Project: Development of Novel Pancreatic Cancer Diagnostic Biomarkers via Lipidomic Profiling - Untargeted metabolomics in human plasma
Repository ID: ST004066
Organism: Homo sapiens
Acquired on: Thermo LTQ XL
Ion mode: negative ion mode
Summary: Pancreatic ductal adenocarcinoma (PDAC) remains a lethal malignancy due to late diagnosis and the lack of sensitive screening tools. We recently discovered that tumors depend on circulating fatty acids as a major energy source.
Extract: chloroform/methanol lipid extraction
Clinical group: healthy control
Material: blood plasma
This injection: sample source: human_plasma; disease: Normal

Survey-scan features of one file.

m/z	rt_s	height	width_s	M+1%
91.0	9	9.3e5	4	-
91.0	22	1.1e6	3	-
157.0	23	7.0e4	49	-
232.9	24	6.2e4	13	-
378.9	25	6.6e4	8	-
91.0	28	1.3e6	5	-
91.0	38	2.0e6	2	-
378.9	38	1.1e5	4	-
91.0	46	1.4e6	3	-
91.0	51	6.1e5	5	-
160.8	61	6.8e5	4	-
162.8	61	6.7e5	4	-
197.8	61	6.0e5	3	-
195.8	61	4.5e5	3	-
164.9	61	2.5e5	4	-
152.9	63	1.5e6	4	-
94.9	64	2.0e6	5	-
92.9	64	1.8e6	6	-
150.9	64	1.5e6	4	-
268.8	64	9.9e5	3	-
210.8	64	8.8e5	4	-
266.8	64	6.5e5	4	-
270.8	64	6.4e5	3	-
208.8	64	6.2e5	5	-
154.9	64	4.4e5	3	-
212.8	64	3.7e5	2	-
215.0	64	3.6e6	9	-
217.0	64	1.1e6	9	-
220.9	65	3.9e5	5	-
218.9	65	3.9e5	5	-
278.8	65	3.0e5	4	-
113.0	70	4.6e6	7	-
103.0	70	2.8e6	9	-
225.1	70	1.9e6	10	-
105.0	70	9.0e5	11	-
238.9	70	7.5e5	8	-
170.9	70	7.0e5	10	-
228.9	70	5.4e5	8	-
306.9	70	3.5e5	5	-
230.9	70	3.4e5	8	-
129.0	70	3.1e5	6	-
296.9	70	3.0e5	5	-
181.0	70	7.7e5	7	-
249.0	70	5.5e5	6	-
179.1	71	1.9e6	11	-
209.1	71	2.2e5	3	-
89.0	74	6.3e5	9	-
157.0	74	4.6e5	7	-
147.0	74	3.6e5	6	-
268.9	75	3.6e5	10	-
91.0	76	1.9e6	5	-
167.0	76	2.7e5	6	-
103.0	76	2.6e5	4	-
94.9	77	9.8e5	7	-
92.9	77	9.5e5	7	-
150.9	77	4.8e5	14	-
152.9	77	4.6e5	14	-
208.8	77	2.1e5	9	-
266.8	77	1.6e5	4	-
210.8	78	2.6e5	10	-
129.1	79	2.5e5	4	-
160.8	86	9.4e5	37	-
162.8	86	8.7e5	37	-
197.8	86	7.6e5	24	-
195.8	86	6.2e5	21	-
199.8	86	3.8e5	22	-
164.8	86	3.1e5	21	-
154.9	95	1.9e5	22	-
213.0	95	1.5e5	8	-
420.2	104	5.3e6	10	23
410.2	104	4.7e6	23	22
91.0	104	2.4e6	4	-
374.2	104	6.2e5	10	-
105.0	104	2.0e5	3	-
239.1	106	7.3e5	7	-
164.9	106	2.1e5	18	-
154.9	112	1.4e5	30	-
91.0	118	1.0e6	3	-
293.2	122	1.6e6	9	17
329.2	122	5.5e5	9	-
191.1	122	4.7e5	8	-
351.1	122	1.8e5	7	-
331.1	122	1.8e5	7	-
257.8	126	2.4e5	26	-
219.8	126	1.5e5	23	-
221.8	126	1.0e5	9	-
97.0	127	9.6e4	27	-
91.0	127	7.3e5	4	-
255.8	127	2.6e5	26	-
344.0	128	1.0e5	29	-
164.9	131	2.1e5	65	-
105.0	131	2.2e5	56	-
89.0	131	1.2e5	18	-
160.9	136	9.4e4	21	-
91.0	137	7.6e5	3	-
119.9	138	7.3e4	9	-
166.9	142	4.7e4	5	-
267.1	146	1.6e5	8	-
228.9	146	6.3e4	21	-
119.9	147	6.3e4	11	-
